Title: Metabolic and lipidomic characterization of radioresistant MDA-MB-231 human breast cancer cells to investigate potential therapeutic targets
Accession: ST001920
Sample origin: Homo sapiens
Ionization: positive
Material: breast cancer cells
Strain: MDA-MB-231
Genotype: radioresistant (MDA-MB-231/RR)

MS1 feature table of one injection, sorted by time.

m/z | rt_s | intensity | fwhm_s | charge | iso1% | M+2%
734.7 | 64 | 2.9e4 | 1 | - | - | -
806.3 | 64 | 2.7e4 | 5 | - | - | -
592.2 | 64 | 2.4e4 | 2 | - | - | -
986.2 | 64 | 2.3e4 | 7 | - | - | -
730.5 | 64 | 2.2e4 | 3 | - | - | -
834.3 | 64 | 2.2e4 | 6 | - | - | -
576.0 | 64 | 2.0e4 | 4 | - | - | -
1155.6 | 64 | 1.9e4 | 4 | - | - | -
748.5 | 64 | 2.9e4 | 2 | - | - | -
897.4 | 64 | 2.3e4 | 7 | - | - | -
1037.3 | 64 | 2.2e4 | 12 | - | - | -
1034.0 | 64 | 2.1e4 | 5 | 1 | 94 | -
668.4 | 64 | 1.9e4 | 1 | - | - | -
1014.2 | 64 | 3.4e4 | 6 | - | - | -
810.5 | 64 | 2.7e4 | 2 | - | - | -
614.7 | 64 | 2.1e4 | 3 | - | - | -
599.0 | 64 | 2.0e4 | 2 | - | - | -
632.9 | 64 | 1.9e4 | 2 | - | - | -
805.5 | 65 | 2.5e4 | 5 | - | - | -
809.9 | 65 | 2.1e4 | 1 | - | - | -
735.5 | 65 | 1.8e4 | 5 | - | - | -
1056.3 | 65 | 1.8e4 | 2 | - | - | -
834.8 | 65 | 2.4e4 | 6 | - | - | -
585.2 | 65 | 3.8e4 | 5 | - | - | -
789.9 | 65 | 3.2e4 | 7 | - | - | -
718.5 | 65 | 2.8e4 | 7 | - | - | -
706.5 | 65 | 2.7e4 | 6 | - | - | -
796.7 | 65 | 2.6e4 | 2 | - | - | -
822.9 | 65 | 2.6e4 | 20 | - | - | -
687.7 | 65 | 2.2e4 | 5 | - | - | -
793.0 | 65 | 2.0e4 | 10 | - | - | -
1044.5 | 65 | 1.8e4 | 1 | - | - | -
1169.4 | 65 | 1.8e4 | 5 | - | - | -
758.0 | 65 | 3.1e4 | 6 | - | - | -
611.5 | 65 | 2.9e4 | 4 | - | - | -
598.6 | 65 | 2.0e4 | 9 | - | - | -
795.6 | 65 | 2.0e4 | 3 | - | - | -
676.3 | 65 | 1.9e4 | 6 | - | - | -
1042.2 | 65 | 1.9e4 | 6 | - | - | -
808.3 | 65 | 2.7e4 | 2 | - | - | -
685.1 | 65 | 2.5e4 | 6 | - | - | -
684.1 | 65 | 2.4e4 | 2 | - | - | -
1041.9 | 65 | 2.3e4 | 4 | 1 | 64 | -
533.2 | 65 | 2.3e4 | 6 | - | - | -
720.6 | 65 | 3.5e4 | 1 | - | - | -
896.1 | 65 | 3.2e4 | 5 | - | - | -
895.2 | 65 | 2.6e4 | 1 | - | - | -
625.3 | 65 | 2.6e4 | 7 | - | - | -
835.5 | 65 | 2.5e4 | 18 | - | - | -
1168.8 | 65 | 2.1e4 | 2 | - | - | -
784.0 | 65 | 2.1e4 | 1 | - | - | -
611.5 | 65 | 2.0e4 | 2 | - | - | -
1168.4 | 65 | 2.0e4 | 9 | - | - | -
770.4 | 65 | 2.0e4 | 5 | - | - | -
687.2 | 65 | 1.9e4 | 12 | - | - | -
703.4 | 65 | 2.9e4 | 5 | - | - | -
821.1 | 65 | 2.8e4 | 5 | - | - | -
1014.7 | 65 | 2.6e4 | 1 | - | - | -
766.1 | 65 | 2.1e4 | 4 | - | - | -
641.1 | 65 | 2.1e4 | 3 | - | - | -
1072.9 | 65 | 1.9e4 | 1 | - | - | -
586.1 | 65 | 1.8e4 | 5 | - | - | -
747.1 | 65 | 1.8e4 | 2 | - | - | -
744.5 | 65 | 2.5e4 | 2 | 1 | 70 | -
719.5 | 65 | 2.4e4 | 7 | - | - | -
564.2 | 65 | 2.4e4 | 6 | - | - | -
824.9 | 65 | 2.3e4 | 3 | - | - | -
615.1 | 65 | 2.1e4 | 3 | - | - | -
840.9 | 65 | 1.9e4 | 5 | 1 | 61 | -
537.1 | 65 | 1.9e4 | 5 | - | - | -
606.5 | 66 | 2.5e4 | 4 | - | - | -
1071.6 | 66 | 2.1e4 | 2 | - | - | -
1027.7 | 66 | 1.9e4 | 2 | - | - | -
641.5 | 66 | 1.9e4 | 3 | - | - | -
752.4 | 66 | 1.9e4 | 10 | - | - | -
1019.4 | 66 | 1.8e4 | 2 | - | - | -
794.8 | 66 | 1.8e4 | 1 | - | - | -
793.3 | 66 | 3.0e4 | 3 | - | - | -
612.2 | 66 | 2.3e4 | 5 | - | - | -
504.6 | 66 | 2.2e4 | 6 | - | - | -
718.8 | 66 | 2.2e4 | 1 | - | - | -
984.9 | 66 | 2.1e4 | 6 | - | - | -
944.0 | 66 | 2.0e4 | 2 | - | - | -
1112.1 | 66 | 1.9e4 | 2 | - | - | -
795.8 | 66 | 1.9e4 | 3 | - | - | -
688.1 | 66 | 1.9e4 | 10 | - | - | -
1035.8 | 66 | 2.2e4 | 5 | - | - | -
985.3 | 66 | 3.1e4 | 9 | 1 | 57 | -
776.5 | 66 | 2.3e4 | 9 | 1 | 77 | -
623.6 | 66 | 2.2e4 | 1 | - | - | -
735.6 | 66 | 2.0e4 | 6 | 1 | 60 | -
780.5 | 66 | 1.9e4 | 2 | 1 | 79 | -
814.2 | 66 | 1.9e4 | 5 | - | - | -
896.5 | 66 | 3.1e4 | 3 | - | - | -
1015.2 | 66 | 2.2e4 | 5 | - | - | -
1089.1 | 66 | 2.1e4 | 1 | - | - | -
690.3 | 66 | 2.0e4 | 3 | - | - | -
675.9 | 66 | 1.8e4 | 3 | - | - | -
730.4 | 66 | 1.8e4 | 5 | - | - | -
833.3 | 66 | 3.7e4 | 3 | - | - | -
816.3 | 66 | 2.7e4 | 8 | - | - | -
797.3 | 66 | 2.4e4 | 3 | - | - | -
772.7 | 66 | 2.3e4 | 8 | - | - | -
822.8 | 66 | 2.2e4 | 2 | - | - | -
752.4 | 66 | 2.1e4 | 6 | - | - | -
639.0 | 66 | 2.0e4 | 7 | - | - | -
1039.5 | 66 | 2.0e4 | 6 | - | - | -
822.2 | 66 | 2.0e4 | 8 | - | - | -
792.4 | 66 | 1.8e4 | 5 | - | - | -
595.4 | 66 | 3.3e4 | 3 | - | - | -
782.9 | 66 | 2.1e4 | 2 | - | - | -
1041.6 | 66 | 2.1e4 | 7 | - | - | -
778.4 | 66 | 2.0e4 | 4 | - | - | -
1053.3 | 66 | 2.0e4 | 2 | - | - | -
596.8 | 66 | 1.9e4 | 6 | - | - | -
776.1 | 66 | 2.7e4 | 5 | - | - | -
944.1 | 66 | 1.9e4 | 9 | - | - | -
703.7 | 67 | 3.2e4 | 2 | - | - | -
1055.9 | 67 | 2.1e4 | 1 | - | - | -
822.6 | 67 | 2.0e4 | 4 | - | - | -
1058.6 | 67 | 1.9e4 | 2 | - | - | -
686.6 | 67 | 1.9e4 | 4 | - | - | -
1026.6 | 67 | 1.8e4 | 5 | - | - | -
607.5 | 67 | 1.8e4 | 3 | - | - | -
768.5 | 67 | 3.0e4 | 8 | - | - | -
783.7 | 67 | 2.7e4 | 5 | - | - | -
1008.7 | 67 | 2.6e4 | 3 | - | - | -
622.2 | 67 | 1.9e4 | 3 | - | - | -
774.0 | 67 | 1.8e4 | 2 | - | - | -
579.1 | 67 | 3.3e4 | 4 | 1 | 48 | -
817.1 | 67 | 3.2e4 | 8 | - | - | -
624.9 | 67 | 3.1e4 | 16 | - | - | -
625.1 | 67 | 2.3e4 | 16 | - | - | -
626.4 | 67 | 2.1e4 | 4 | - | - | -
763.3 | 67 | 2.0e4 | 7 | - | - | -
508.6 | 67 | 3.0e4 | 1 | - | - | -
671.1 | 67 | 2.2e4 | 10 | - | - | -
798.3 | 67 | 2.1e4 | 2 | - | - | -
825.3 | 67 | 2.1e4 | 2 | - | - | -
1072.4 | 67 | 2.1e4 | 8 | - | - | -
590.7 | 67 | 2.0e4 | 8 | - | - | -
850.8 | 67 | 1.9e4 | 5 | - | - | -
563.4 | 67 | 3.3e4 | 2 | - | - | -
721.4 | 67 | 2.7e4 | 7 | - | - | -
774.6 | 67 | 2.6e4 | 10 | - | - | -
791.6 | 67 | 2.4e4 | 3 | - | - | -
593.5 | 67 | 2.2e4 | 3 | - | - | -
775.4 | 67 | 2.2e4 | 7 | - | - | -
733.9 | 67 | 2.6e4 | 5 | - | - | -
591.0 | 67 | 2.4e4 | 2 | - | - | -
624.3 | 67 | 2.1e4 | 7 | - | - | -
614.8 | 67 | 2.0e4 | 1 | - | - | -
828.4 | 67 | 2.0e4 | 2 | - | - | -
641.9 | 67 | 1.9e4 | 6 | - | - | -
759.1 | 67 | 3.5e4 | 6 | - | - | -
578.2 | 67 | 2.9e4 | 3 | - | - | -
831.2 | 67 | 2.8e4 | 1 | - | - | -
613.1 | 67 | 2.8e4 | 4 | - | - | -
769.4 | 67 | 2.5e4 | 3 | - | - | -
613.0 | 67 | 2.4e4 | 5 | - | - | -
1040.5 | 67 | 1.9e4 | 8 | - | - | -
484.9 | 67 | 1.9e4 | 5 | - | - | -
1034.5 | 67 | 2.4e4 | 1 | - | - | -
747.5 | 67 | 2.2e4 | 4 | - | - | -
1007.9 | 67 | 2.1e4 | 2 | - | - | -
824.3 | 67 | 1.9e4 | 6 | - | - | -
592.9 | 68 | 3.2e4 | 7 | - | - | -
826.0 | 68 | 2.4e4 | 3 | - | - | -
774.9 | 68 | 2.4e4 | 1 | - | - | -
825.6 | 68 | 2.1e4 | 7 | - | - | -
735.3 | 68 | 2.0e4 | 2 | - | - | -
763.8 | 68 | 1.9e4 | 1 | - | - | -
814.7 | 68 | 3.3e4 | 7 | - | - | -
504.6 | 68 | 2.8e4 | 5 | 1 | 38 | -
626.7 | 68 | 2.2e4 | 5 | - | - | -
607.8 | 68 | 2.1e4 | 7 | - | - | -
608.8 | 68 | 3.4e4 | 15 | - | - | -
686.1 | 68 | 2.3e4 | 8 | - | - | -
985.0 | 68 | 2.2e4 | 2 | - | - | -
792.6 | 68 | 2.1e4 | 3 | - | - | -
622.7 | 68 | 2.0e4 | 7 | - | - | -
533.3 | 68 | 1.9e4 | 4 | - | - | -
1043.7 | 68 | 1.8e4 | 1 | - | - | -
508.7 | 68 | 2.7e4 | 1 | - | - | -
612.7 | 68 | 2.1e4 | 4 | - | - | -
562.7 | 68 | 1.9e4 | 2 | - | - | -
791.3 | 68 | 1.9e4 | 3 | - | - | -
585.1 | 68 | 3.6e4 | 8 | - | - | -
1036.6 | 68 | 3.3e4 | 4 | - | - | -
798.7 | 68 | 2.4e4 | 19 | - | - | -
730.6 | 68 | 2.2e4 | 6 | - | - | -
684.0 | 68 | 2.1e4 | 4 | - | - | -
617.1 | 68 | 1.8e4 | 1 | - | - | -
799.4 | 68 | 1.8e4 | 2 | - | - | -
685.1 | 68 | 2.4e4 | 1 | - | - | -
774.1 | 68 | 2.2e4 | 4 | - | - | -
984.9 | 68 | 2.1e4 | 2 | - | - | -
826.9 | 68 | 2.1e4 | 2 | - | - | -
617.0 | 68 | 2.0e4 | 5 | - | - | -
780.6 | 68 | 2.0e4 | 3 | - | - | -
722.4 | 68 | 1.9e4 | 5 | - | - | -
922.5 | 68 | 1.8e4 | 4 | - | - | -
762.6 | 68 | 3.7e4 | 6 | - | - | -
532.3 | 68 | 3.7e4 | 1 | - | - | -
793.2 | 68 | 2.1e4 | 6 | - | - | -
1015.3 | 68 | 2.0e4 | 2 | - | - | -
744.5 | 68 | 2.0e4 | 6 | - | - | -
591.1 | 68 | 1.9e4 | 7 | - | - | -
734.6 | 68 | 3.1e4 | 1 | - | - | -
579.7 | 68 | 2.5e4 | 6 | - | - | -
809.4 | 68 | 2.5e4 | 13 | - | - | -
1020.1 | 68 | 1.9e4 | 1 | - | - | -
759.6 | 69 | 3.5e4 | 7 | - | - | -
608.2 | 69 | 3.1e4 | 11 | - | - | -
817.8 | 69 | 2.9e4 | 2 | - | - | -
896.7 | 69 | 2.7e4 | 6 | - | - | -
748.6 | 69 | 2.5e4 | 7 | - | - | -
641.0 | 69 | 2.0e4 | 7 | - | - | -
586.1 | 69 | 1.9e4 | 7 | - | - | -
746.8 | 69 | 3.6e4 | 1 | - | - | -
733.5 | 69 | 3.1e4 | 5 | - | - | -
609.8 | 69 | 2.9e4 | 9 | - | - | -
776.5 | 69 | 2.7e4 | 3 | - | - | -
768.4 | 69 | 3.2e4 | 3 | - | - | -
608.3 | 69 | 2.8e4 | 6 | - | - | -
810.5 | 69 | 2.6e4 | 7 | - | - | -
1120.7 | 69 | 2.2e4 | 2 | - | - | -
614.9 | 69 | 2.1e4 | 9 | 1 | 57 | -
1033.2 | 69 | 2.0e4 | 6 | - | - | -
596.3 | 69 | 1.9e4 | 1 | - | - | -
806.0 | 69 | 1.8e4 | 5 | - | - | -
1014.6 | 69 | 2.7e4 | 2 | - | - | -
1035.0 | 69 | 2.5e4 | 5 | - | - | -
796.0 | 69 | 2.4e4 | 3 | - | - | -
809.9 | 69 | 1.9e4 | 3 | - | - | -
627.2 | 69 | 1.8e4 | 1 | - | - | -
762.3 | 69 | 3.5e4 | 6 | - | - | -
790.3 | 69 | 3.2e4 | 8 | - | - | -
808.6 | 69 | 2.9e4 | 10 | - | - | -
704.4 | 69 | 2.8e4 | 4 | - | - | -
703.5 | 69 | 2.7e4 | 4 | - | - | -
565.0 | 69 | 2.2e4 | 12 | - | - | -
766.3 | 69 | 1.9e4 | 12 | - | - | -
607.0 | 69 | 1.9e4 | 5 | - | - | -
1040.8 | 69 | 1.8e4 | 1 | - | - | -
781.6 | 69 | 1.8e4 | 4 | - | - | -
782.5 | 69 | 3.3e4 | 3 | 1 | 73 | -
784.1 | 69 | 2.9e4 | 2 | - | - | -
928.6 | 69 | 1.9e4 | 1 | - | - | -
816.5 | 69 | 3.5e4 | 9 | - | - | -
1008.8 | 69 | 3.1e4 | 4 | - | - | -
897.0 | 69 | 3.0e4 | 1 | 1 | 36 | -
808.2 | 69 | 2.2e4 | 1 | - | - | -
577.1 | 69 | 2.1e4 | 3 | - | - | -
721.5 | 69 | 2.5e4 | 4 | 1 | 57 | -
607.1 | 69 | 2.4e4 | 2 | - | - | -
811.5 | 69 | 2.2e4 | 13 | - | - | -
773.3 | 69 | 1.9e4 | 4 | - | - | -
533.0 | 69 | 1.9e4 | 1 | - | - | -
746.4 | 70 | 3.7e4 | 4 | - | - | -
593.1 | 70 | 2.6e4 | 2 | - | - | -
808.5 | 70 | 2.6e4 | 5 | - | - | -
809.6 | 70 | 2.5e4 | 8 | - | - | -
609.0 | 70 | 3.4e4 | 7 | - | - | -
594.3 | 70 | 3.3e4 | 8 | - | - | -
718.4 | 70 | 2.8e4 | 8 | - | - | -
896.7 | 70 | 2.7e4 | 4 | - | - | -
627.0 | 70 | 2.5e4 | 8 | - | - | -
794.6 | 70 | 2.5e4 | 4 | - | - | -
685.0 | 70 | 2.1e4 | 5 | - | - | -
805.7 | 70 | 2.0e4 | 5 | - | - | -
824.4 | 70 | 1.9e4 | 2 | - | - | -
1014.3 | 70 | 3.2e4 | 6 | - | - | -
834.4 | 70 | 2.6e4 | 7 | - | - | -
705.5 | 70 | 1.8e4 | 4 | - | - | -
607.5 | 70 | 2.9e4 | 1 | - | - | -
774.7 | 70 | 2.7e4 | 7 | - | - | -
792.4 | 70 | 2.2e4 | 4 | - | - | -
733.2 | 70 | 2.1e4 | 3 | - | - | -
810.1 | 70 | 2.1e4 | 3 | - | - | -
681.1 | 70 | 1.8e4 | 2 | - | - | -
832.7 | 70 | 2.8e4 | 6 | 1 | 74 | -
1035.9 | 70 | 2.6e4 | 8 | - | - | -
706.6 | 70 | 2.4e4 | 10 | - | - | -
522.7 | 70 | 1.9e4 | 19 | - | - | -
735.4 | 70 | 1.8e4 | 8 | - | - | -
895.9 | 70 | 3.5e4 | 9 | - | - | -
579.8 | 70 | 2.2e4 | 8 | - | - | -
758.2 | 70 | 3.5e4 | 4 | - | - | -
752.3 | 70 | 2.5e4 | 4 | - | - | -
575.8 | 70 | 2.3e4 | 1 | - | - | -
613.5 | 70 | 2.0e4 | 1 | - | - | -
780.4 | 70 | 2.3e4 | 4 | - | - | -
684.1 | 70 | 2.3e4 | 7 | - | - | -
747.6 | 70 | 2.3e4 | 7 | - | - | -
817.5 | 71 | 2.6e4 | 1 | - | - | -
821.0 | 71 | 2.5e4 | 3 | - | - | -
1036.7 | 71 | 2.4e4 | 4 | - | - | -
835.3 | 71 | 2.3e4 | 2 | - | - | -
641.2 | 71 | 2.2e4 | 13 | - | - | -
926.6 | 71 | 2.1e4 | 2 | - | - | -
1070.1 | 71 | 2.1e4 | 4 | - | - | -
795.4 | 71 | 1.9e4 | 5 | - | - | -
1056.1 | 71 | 1.8e4 | 2 | - | - | -
768.5 | 71 | 3.3e4 | 3 | - | - | -
1008.9 | 71 | 3.0e4 | 3 | - | - | -
1037.3 | 71 | 2.8e4 | 4 | - | - | -
834.6 | 71 | 2.7e4 | 14 | - | - | -
1036.5 | 71 | 2.5e4 | 6 | - | - | -
522.7 | 71 | 2.0e4 | 2 | - | - | -
907.2 | 71 | 1.8e4 | 1 | - | - | -
1009.7 | 71 | 3.4e4 | 1 | - | - | -
562.8 | 71 | 2.9e4 | 1 | - | - | -
706.6 | 71 | 2.6e4 | 6 | - | - | -
797.7 | 71 | 2.5e4 | 4 | - | - | -
578.1 | 71 | 2.5e4 | 3 | - | - | -
833.5 | 71 | 2.4e4 | 7 | - | - | -
626.9 | 71 | 2.4e4 | 6 | - | - | -
812.5 | 71 | 2.3e4 | 11 | - | - | -
687.3 | 71 | 2.2e4 | 9 | - | - | -
986.5 | 71 | 2.1e4 | 4 | 1 | 70 | -
585.7 | 71 | 2.4e4 | 1 | - | - | -
720.0 | 71 | 1.9e4 | 1 | - | - | -
762.5 | 71 | 3.4e4 | 6 | - | - | -
895.1 | 71 | 2.7e4 | 7 | - | - | -
613.1 | 71 | 2.4e4 | 3 | - | - | -
631.0 | 71 | 2.3e4 | 5 | - | - | -
824.9 | 71 | 2.2e4 | 5 | - | - | -
1054.9 | 71 | 1.9e4 | 3 | - | - | -
897.5 | 71 | 1.9e4 | 2 | - | - | -
532.1 | 71 | 3.3e4 | 7 | - | - | -
671.2 | 71 | 2.7e4 | 6 | - | - | -
625.1 | 71 | 2.6e4 | 3 | - | - | -
791.9 | 71 | 2.3e4 | 4 | - | - | -
606.5 | 71 | 2.0e4 | 4 | - | - | -
686.2 | 71 | 1.9e4 | 6 | - | - | -
911.4 | 71 | 2.2e4 | 2 | - | - | -
676.2 | 71 | 2.1e4 | 6 | - | - | -
1168.4 | 71 | 2.1e4 | 7 | 1 | 88 | -
563.7 | 71 | 1.9e4 | 2 | - | - | -
1014.3 | 71 | 3.2e4 | 9 | - | - | -
594.4 | 71 | 2.8e4 | 1 | - | - | -
894.7 | 71 | 2.1e4 | 3 | - | - | -
806.5 | 71 | 2.0e4 | 4 | - | - | -
597.5 | 71 | 2.0e4 | 1 | - | - | -
833.1 | 71 | 3.0e4 | 8 | - | - | -
609.9 | 71 | 2.6e4 | 3 | - | - | -
1043.2 | 71 | 2.0e4 | 2 | - | - | -
921.3 | 71 | 1.9e4 | 1 | - | - | -
1029.6 | 71 | 1.8e4 | 1 | 1 | 79 | -
564.3 | 72 | 2.8e4 | 2 | - | - | -
484.9 | 72 | 2.2e4 | 4 | - | - | -
607.4 | 72 | 1.9e4 | 2 | - | - | -
585.2 | 72 | 3.0e4 | 4 | - | - | -
817.9 | 72 | 2.8e4 | 3 | - | - | -
576.7 | 72 | 2.7e4 | 13 | - | - | -
776.2 | 72 | 2.4e4 | 4 | - | - | -
1034.5 | 72 | 2.1e4 | 19 | - | - | -
1014.9 | 72 | 1.9e4 | 4 | - | - | -
702.7 | 72 | 1.8e4 | 2 | - | - | -
985.4 | 72 | 2.6e4 | 9 | - | - | -
833.8 | 72 | 2.4e4 | 7 | - | - | -
833.5 | 72 | 2.1e4 | 2 | - | - | -
812.2 | 72 | 2.1e4 | 4 | - | - | -
811.0 | 72 | 2.0e4 | 2 | - | - | -
832.1 | 72 | 2.8e4 | 12 | - | - | -
791.3 | 72 | 2.3e4 | 3 | - | - | -
763.5 | 72 | 2.0e4 | 4 | - | - | -
733.5 | 72 | 3.6e4 | 6 | - | - | -
799.5 | 72 | 2.7e4 | 3 | - | - | -
639.3 | 72 | 2.5e4 | 4 | - | - | -
590.7 | 72 | 2.0e4 | 2 | - | - | -
813.6 | 72 | 1.9e4 | 2 | - | - | -
810.6 | 72 | 2.7e4 | 5 | - | - | -
746.9 | 72 | 2.4e4 | 2 | - | - | -
772.8 | 72 | 2.2e4 | 3 | - | - | -
792.3 | 72 | 2.1e4 | 7 | - | - | -
747.4 | 72 | 2.0e4 | 4 | - | - | -
1034.3 | 73 | 2.5e4 | 9 | - | - | -
797.3 | 73 | 2.4e4 | 1 | - | - | -
1019.5 | 73 | 2.1e4 | 4 | - | - | -
826.4 | 73 | 1.9e4 | 3 | 1 | 81 | -
795.3 | 73 | 1.9e4 | 3 | - | - | -
896.4 | 73 | 2.6e4 | 1 | - | - | -
703.5 | 73 | 2.5e4 | 6 | - | - | -
748.0 | 73 | 2.2e4 | 6 | - | - | -
684.3 | 73 | 2.2e4 | 2 | - | - | -
769.3 | 73 | 2.2e4 | 7 | - | - | -
1032.8 | 73 | 2.0e4 | 3 | - | - | -
811.6 | 73 | 2.0e4 | 4 | - | - | -
750.4 | 73 | 1.9e4 | 5 | - | - | -
1069.9 | 73 | 1.8e4 | 1 | - | - | -
793.5 | 73 | 1.8e4 | 3 | - | - | -
744.5 | 73 | 2.6e4 | 4 | - | - | -
822.7 | 73 | 2.5e4 | 16 | - | - | -
777.2 | 73 | 2.5e4 | 1 | - | - | -
577.8 | 73 | 2.5e4 | 8 | - | - | -
808.9 | 73 | 2.1e4 | 2 | 1 | 79 | -
610.7 | 73 | 3.8e4 | 1 | - | - | -
508.6 | 73 | 3.0e4 | 6 | - | - | -
